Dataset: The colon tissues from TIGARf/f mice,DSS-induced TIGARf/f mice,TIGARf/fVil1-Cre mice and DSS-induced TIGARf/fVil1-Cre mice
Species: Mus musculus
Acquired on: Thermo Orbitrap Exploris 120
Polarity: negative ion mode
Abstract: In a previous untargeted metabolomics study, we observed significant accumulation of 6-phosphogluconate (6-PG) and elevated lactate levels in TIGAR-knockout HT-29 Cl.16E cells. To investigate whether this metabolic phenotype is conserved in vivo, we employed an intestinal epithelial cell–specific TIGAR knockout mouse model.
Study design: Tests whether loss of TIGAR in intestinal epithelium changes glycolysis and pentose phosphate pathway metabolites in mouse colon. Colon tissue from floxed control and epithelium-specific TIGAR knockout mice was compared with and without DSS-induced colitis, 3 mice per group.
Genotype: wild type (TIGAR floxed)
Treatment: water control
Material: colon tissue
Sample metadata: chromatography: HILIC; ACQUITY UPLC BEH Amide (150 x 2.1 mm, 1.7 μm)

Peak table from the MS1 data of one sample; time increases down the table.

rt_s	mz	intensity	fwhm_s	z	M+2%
141	268.963	1.3e5	16	-	-
142	199.891	5.4e5	10	-	-
142	230.982	2.0e5	11	-	-
142	201.890	2.7e5	8	-	-
142	351.217	2.1e5	5	-	-
142	593.130	6.6e5	4	1	7
142	197.894	5.3e5	10	-	-
143	241.083	6.2e5	6	-	-
143	201.848	4.7e5	32	-	-
143	73.996	2.2e5	14	-	-
143	216.781	1.3e5	20	-	-
143	216.943	2.3e5	12	-	-
143	161.867	1.7e5	10	-	-
143	889.578	1.3e5	8	-	-
144	353.233	1.3e5	4	-	-
144	263.941	1.4e5	11	-	-
144	222.874	4.9e5	29	-	-
144	276.936	3.6e5	53	-	-
144	198.853	1.6e5	20	-	-
145	850.595	2.2e5	18	-	-
145	220.914	1.6e5	12	-	-
145	890.591	3.2e5	13	-	-
147	381.943	1.4e5	52	-	-
147	822.566	1.4e5	7	-	-
147	869.563	3.1e5	13	1	-
147	888.576	1.9e5	10	-	-
147	234.926	1.5e5	52	-	-
147	191.013	1.1e5	7	-	-
147	824.577	6.3e5	25	-	-
147	894.621	2.7e5	14	-	-
147	892.606	4.6e5	13	1	-
147	906.582	1.1e5	16	1	-
148	849.577	3.4e5	15	-	-
148	852.611	2.5e5	17	-	-
148	346.114	1.9e5	18	-	-
148	202.884	1.4e5	22	-	-
148	219.962	1.3e5	52	-	-
148	867.548	2.5e5	13	-	-
148	891.595	1.9e5	13	-	-
149	328.104	2.1e5	21	-	-
149	157.087	1.5e5	12	-	-
149	826.598	3.5e5	10	-	-
149	896.636	1.6e5	13	-	-
149	168.053	1.6e5	4	-	-
149	868.555	1.5e5	14	-	-
149	278.990	1.3e5	5	-	-
149	290.026	2.3e5	5	-	-
150	85.004	9.9e5	2	-	-
150	153.982	6.6e5	13	-	-
150	268.044	7.4e5	5	-	-
150	300.004	2.1e5	5	-	-
150	241.025	1.8e5	4	-	-
150	305.001	1.6e5	5	-	-
150	389.121	1.3e5	4	-	-
150	200.945	1.2e5	6	-	-
151	287.051	5.5e5	5	1	-
151	281.034	4.8e5	5	-	-
151	301.002	1.2e5	4	-	-
151	865.579	8.2e5	12	-	-
151	263.007	1.3e5	5	-	-
151	265.069	5.6e5	5	1	-
151	398.958	2.2e5	60	-	-
151	409.273	1.8e5	10	-	-
151	303.025	1.7e5	6	-	-
151	369.054	1.6e5	4	-	-
151	947.582	1.4e5	11	-	-
151	205.048	1.3e5	5	-	-
151	363.037	1.8e5	5	-	-
151	964.628	1.5e5	3	-	-
151	410.113	1.4e5	20	-	-
151	895.626	1.3e5	13	-	-
152	299.006	8.9e5	116	-	-
152	80.965	3.3e5	10	-	-
152	951.615	1.9e5	11	1	-
152	382.091	1.8e5	5	-	-
152	409.110	7.7e5	18	-	-
152	134.895	3.4e5	3	-	-
152	364.977	1.6e5	6	-	-
152	862.560	1.5e5	11	-	-
153	922.579	8.2e5	12	1	-
153	256.997	5.1e5	29	-	-
153	946.579	2.2e5	12	-	-
153	1004.582	1.5e5	5	-	-
153	136.892	1.2e5	3	-	-
153	161.914	1.2e5	6	-	-
153	950.609	3.5e5	13	-	-
153	948.593	2.7e5	12	1	-
153	938.552	1.2e5	10	-	-
153	854.587	1.9e5	13	1	-
153	998.564	1.2e5	13	-	-
154	158.912	1.9e5	61	-	-
155	871.579	4.0e5	17	-	-
155	445.113	2.0e5	6	-	-
155	842.541	1.7e5	12	-	-
155	853.612	1.6e5	22	-	-
155	158.947	1.3e5	67	-	-
155	208.936	8.6e5	50	-	-
155	210.935	5.8e5	32	-	-
155	179.964	5.0e5	68	-	-
155	162.949	4.3e5	43	-	-
155	487.267	3.9e5	8	-	-
155	448.270	3.7e5	7	1	-
155	490.242	1.2e5	8	-	-
155	851.594	4.0e5	18	-	-
155	925.549	1.9e5	10	1	-
155	467.292	1.3e5	7	-	-
155	226.929	1.3e5	62	-	-
155	827.558	2.2e5	11	-	-
156	844.554	6.5e5	14	-	-
156	873.591	1.5e5	13	-	-
156	488.271	1.3e5	8	-	-
156	870.619	7.3e5	21	-	-
156	406.268	3.5e5	8	-	-
156	441.241	2.1e5	7	-	-
156	423.275	1.8e5	7	-	-
156	466.289	6.1e5	8	-	-
156	826.561	3.4e5	10	-	-
156	468.260	2.9e5	8	-	-
157	196.980	3.0e5	70	-	-
157	191.984	3.9e5	91	-	-
157	93.398	2.6e5	13	-	-
157	920.563	1.6e5	10	1	-
157	872.633	1.4e5	19	-	-
158	135.045	7.8e5	1	-	-
158	807.518	2.3e5	15	-	-
158	898.534	1.3e5	11	-	-
158	93.510	1.3e5	14	-	-
158	845.563	8.8e5	12	-	-
158	871.626	2.9e5	13	-	-
158	172.040	1.7e5	26	-	-
159	924.593	5.5e5	12	-	-
159	816.531	4.7e5	12	-	-
159	848.578	2.2e5	15	-	-
159	836.544	1.2e5	9	-	-
159	183.960	2.1e5	64	-	-
159	842.546	1.2e5	3	-	-
159	236.977	2.6e5	94	-	-
159	927.565	1.4e5	12	1	-
160	846.568	4.5e5	13	-	-
160	174.968	3.4e5	96	-	-
160	164.946	2.6e5	23	-	-
160	166.945	1.6e5	8	-	-
160	200.945	1.4e5	17	-	-
160	925.602	2.7e5	10	-	-
160	241.802	2.1e5	4	-	-
160	91.055	1.4e5	7	-	-
160	239.805	1.3e5	3	-	-
160	214.963	1.2e5	69	-	-
160	214.904	1.2e5	22	-	-
160	293.034	1.2e5	7	-	-
160	825.577	8.4e5	12	-	-
160	214.783	3.6e5	3	-	-
160	181.961	3.0e5	69	-	-
160	189.924	2.3e5	3	-	-
160	218.778	1.9e5	3	-	-
161	80.917	6.9e5	3	-	-
161	78.919	6.4e5	3	-	-
161	212.786	1.8e5	3	-	-
161	243.800	1.6e5	3	-	-
161	226.953	4.0e5	68	-	-
161	216.781	3.2e5	4	-	-
161	257.139	1.3e5	41	-	-
161	827.599	2.8e5	20	-	-
161	926.608	2.3e5	11	-	-
161	136.049	1.3e5	7	-	-
161	832.606	1.2e5	15	-	-
161	178.815	1.2e5	3	-	-
161	216.992	1.1e5	3	-	-
162	812.545	5.3e5	10	-	-
162	818.541	4.3e5	20	-	-
162	817.534	4.0e5	17	-	-
162	828.573	3.9e5	10	-	-
162	847.569	3.5e5	21	-	-
162	830.589	2.2e5	10	-	-
162	802.596	1.8e5	12	1	-
162	808.521	1.1e5	14	-	-
162	789.507	3.6e5	18	-	-
162	171.056	3.3e5	33	-	-
162	790.512	2.9e5	11	-	-
162	93.622	1.9e5	10	-	-
162	411.317	1.6e5	22	-	-
162	772.528	6.3e5	19	-	-
162	765.506	3.5e5	20	-	-
162	815.519	1.2e5	12	-	-
162	288.996	2.4e5	77	-	-
163	243.968	5.2e5	62	-	-
163	227.067	5.0e5	4	-	-
163	217.048	2.7e5	7	-	-
163	813.546	2.6e5	11	-	-
163	829.575	2.2e5	10	-	-
163	115.040	1.9e5	7	-	-
163	784.521	1.1e5	22	-	-
163	820.553	4.9e5	18	-	-
163	797.543	2.7e5	11	1	-
163	847.625	2.3e5	19	-	-
163	795.534	1.9e5	4	-	-
163	896.564	1.7e5	12	-	-
163	159.103	1.5e5	9	-	-
164	190.986	2.6e5	72	-	-
164	112.986	6.4e5	50	-	-
164	783.518	2.2e5	20	-	-
164	770.512	1.2e5	8	-	-
164	90.731	1.9e5	11	-	-
165	228.161	2.6e5	6	-	-
165	442.291	1.9e5	23	-	-
165	200.975	1.5e5	51	-	-
165	799.560	6.7e5	12	1	-
165	255.124	1.5e5	42	-	-
165	445.114	1.4e5	3	-	-
165	819.549	8.2e5	18	-	-
165	774.543	5.8e5	18	-	-
165	794.539	5.4e5	16	-	-
165	900.594	4.1e5	17	1	-
165	785.535	1.8e5	18	-	-
165	322.973	1.3e5	58	-	-
165	831.593	1.2e5	12	-	-
166	898.580	5.8e5	12	1	-
166	470.323	3.3e5	31	-	-
166	198.977	2.0e5	72	-	-
166	828.516	1.6e5	12	-	-
166	901.551	1.5e5	18	1	-
166	90.955	1.3e5	17	-	-
166	884.538	1.2e5	45	-	-
166	831.541	1.2e5	14	-	-
166	821.565	6.3e5	18	-	-
166	498.355	5.7e5	25	1	-
166	820.599	4.9e5	17	-	-
166	832.547	1.7e5	18	-	-
166	792.529	4.1e5	10	-	-
166	240.925	3.9e5	48	-	-
166	802.562	3.7e5	9	1	-
166	775.549	2.8e5	20	-	-
166	742.510	1.4e5	16	-	-
166	791.520	2.9e5	11	-	-
167	804.574	3.9e5	11	1	-
167	767.521	3.2e5	16	-	-
167	160.911	1.7e5	73	-	-
167	743.523	5.7e5	23	1	-
167	766.510	3.4e5	9	-	-
167	804.517	3.1e5	10	-	-
168	202.062	1.8e5	4	-	-
168	788.547	9.5e5	10	1	-
168	244.073	7.5e5	4	1	-
168	786.533	1.6e5	8	-	-
168	873.566	1.5e5	14	-	-
168	773.539	5.2e5	18	-	-
168	801.577	5.1e5	18	-	-
168	824.566	3.1e5	5	-	-
168	209.937	1.4e5	20	-	-
169	751.547	7.6e5	18	-	-
169	768.522	1.8e5	10	-	-
169	805.523	1.6e5	9	-	-
169	87.841	1.2e5	16	-	-
169	779.579	1.2e5	9	-	-
169	793.535	7.1e5	16	-	-
169	761.534	3.7e5	21	-	-
169	872.564	3.4e5	15	-	-
169	759.520	1.4e5	19	-	-
169	209.155	5.6e5	42	-	-
169	253.145	4.7e5	43	-	-
169	771.527	1.8e5	12	-	-
169	80.280	1.4e5	16	-	-
170	736.529	1.6e5	11	-	-
170	875.536	1.2e5	12	1	-
170	720.497	2.9e5	10	1	-
170	777.550	1.9e5	10	-	-
170	268.130	1.2e5	2	-	-
170	793.579	3.2e5	16	-	-
170	795.546	2.7e5	14	1	-
170	112.999	2.5e5	6	-	-
170	85.029	1.5e5	22	-	-
171	213.052	9.6e5	3	-	-
171	98.025	1.7e5	10	-	-
171	222.918	1.4e5	42	-	-
172	170.046	2.3e5	3	-	-
172	113.024	1.2e5	19	-	-
172	806.532	1.3e5	18	-	-
172	745.515	1.1e5	5	-	-
173	762.534	5.0e5	7	1	-
173	776.547	4.2e5	18	-	-
173	792.575	8.3e5	15	-	-
173	409.274	1.6e5	3	-	-
173	237.974	1.2e5	9	-	-
174	483.091	1.8e5	3	-	-
174	155.920	1.4e5	39	-	-
174	242.920	1.7e5	43	-	-
174	200.945	1.1e5	21	-	-
174	778.571	3.5e5	15	1	-
174	224.958	2.6e5	67	-	-
174	203.905	2.4e5	45	-	-
174	850.596	1.8e5	5	-	-
174	537.341	1.7e5	10	-	-
174	533.253	1.7e5	10	-	-
174	191.921	1.2e5	3	-	-
175	451.328	5.8e5	10	-	-
175	238.948	2.7e5	47	-	-
175	552.341	1.4e5	4	-	-
175	192.981	1.1e5	58	-	-
175	216.925	9.4e5	66	-	-
175	203.087	3.0e5	24	-	-
175	741.506	2.2e5	19	-	-
175	491.309	1.6e5	9	-	-
175	752.558	3.9e5	17	1	-
175	565.322	3.2e5	10	1	-
175	572.311	2.6e5	10	1	-
175	830.533	2.5e5	5	1	-
175	611.275	1.7e5	4	-	-
175	760.490	1.1e5	6	-	-
176	763.509	3.7e5	7	-	-
176	391.286	2.0e5	9	-	-
176	804.613	1.3e5	15	-	-
176	903.567	1.3e5	17	-	-
176	456.995	1.2e5	11	-	-
176	569.265	1.6e5	10	-	-
176	824.581	5.0e5	4	-	-
176	219.956	4.7e5	105	-	-
176	822.569	3.2e5	19	-	-
176	891.595	1.5e5	3	-	-
177	174.992	5.6e5	97	-	-
177	848.540	1.7e5	7	-	-
177	852.611	2.2e5	4	1	-
177	762.507	6.8e5	7	-	-
177	698.513	4.3e5	13	-	-
177	892.606	3.9e5	4	1	-
177	890.592	3.0e5	3	-	-
178	894.620	2.2e5	5	-	-
178	888.576	1.3e5	3	-	-
178	238.969	3.2e5	69	-	-
178	393.962	2.6e5	87	-	-
178	782.532	1.7e5	14	-	-
178	72.009	1.2e5	16	-	-
178	736.489	4.0e5	13	-	-
178	785.506	1.3e5	5	-	-
178	441.301	1.2e5	18	-	-
178	201.907	4.7e5	48	-	-
178	175.865	2.9e5	42	-	-
178	851.595	2.7e5	5	-	-
178	869.564	2.6e5	4	1	-
178	213.926	2.1e5	44	-	-
178	849.580	2.0e5	3	-	-
178	948.596	2.0e5	3	1	-
178	842.540	1.6e5	7	-	-
178	699.516	1.6e5	14	-	-
178	144.032	1.3e5	7	-	-
179	738.508	9.3e5	12	1	-
179	199.910	5.5e5	45	-	-
179	871.580	3.4e5	6	-	-
179	157.917	1.4e5	51	-	-
179	951.614	1.3e5	5	-	-
179	184.891	1.3e5	38	-	-
179	478.365	1.2e5	12	-	-
179	875.536	1.2e5	4	-	-
179	805.524	1.1e5	5	-	-
179	309.173	1.1e5	6	-	-
179	182.894	1.3e5	14	-	-
179	514.285	2.1e5	4	-	-
179	196.875	1.9e5	42	-	-
179	737.494	1.8e5	13	-	-
179	847.563	2.8e5	2	-	-
179	826.598	2.7e5	4	-	-
179	202.987	2.3e5	74	-	-
179	950.610	2.0e5	5	-	-
179	946.579	1.8e5	3	1	-
180	883.533	3.0e5	7	1	-
180	867.548	2.8e5	3	1	-
180	854.591	1.7e5	2	1	-
180	896.637	1.6e5	4	-	-
180	862.560	1.4e5	3	-	-
180	786.508	1.2e5	7	-	-
180	91.055	1.2e5	11	-	-
180	874.579	1.1e5	13	-	-
180	769.559	3.0e5	12	-	-
180	452.332	1.7e5	5	-	-
180	673.500	1.3e5	12	-	-
181	531.255	2.0e5	10	-	-
181	402.179	1.3e5	7	-	-
181	490.306	8.0e5	10	-	-
181	220.996	4.3e5	91	-	-
181	495.338	3.9e5	10	-	-
181	514.375	2.3e5	5	-	-
181	174.932	1.7e5	45	-	-
181	841.535	2.1e5	4	-	-
181	368.241	2.0e5	7	-	-
181	898.534	1.7e5	4	1	-
181	998.565	1.4e5	4	-	-
181	1004.580	1.2e5	2	-	-
181	823.561	7.9e5	3	1	-
181	922.579	6.6e5	3	1	-
181	788.523	2.5e5	3	-	-
181	93.398	2.4e5	3	-	-
181	93.510	1.2e5	3	-	-
182	870.620	6.8e5	5	1	24
182	816.530	5.6e5	4	1	-
182	925.550	1.8e5	3	-	-
182	928.526	1.2e5	3	-	-
182	789.536	1.1e5	3	-	-
182	218.922	8.5e5	65	1	57
182	741.529	3.1e5	12	-	-
182	762.533	2.4e5	4	-	-
182	873.593	1.2e5	4	-	-
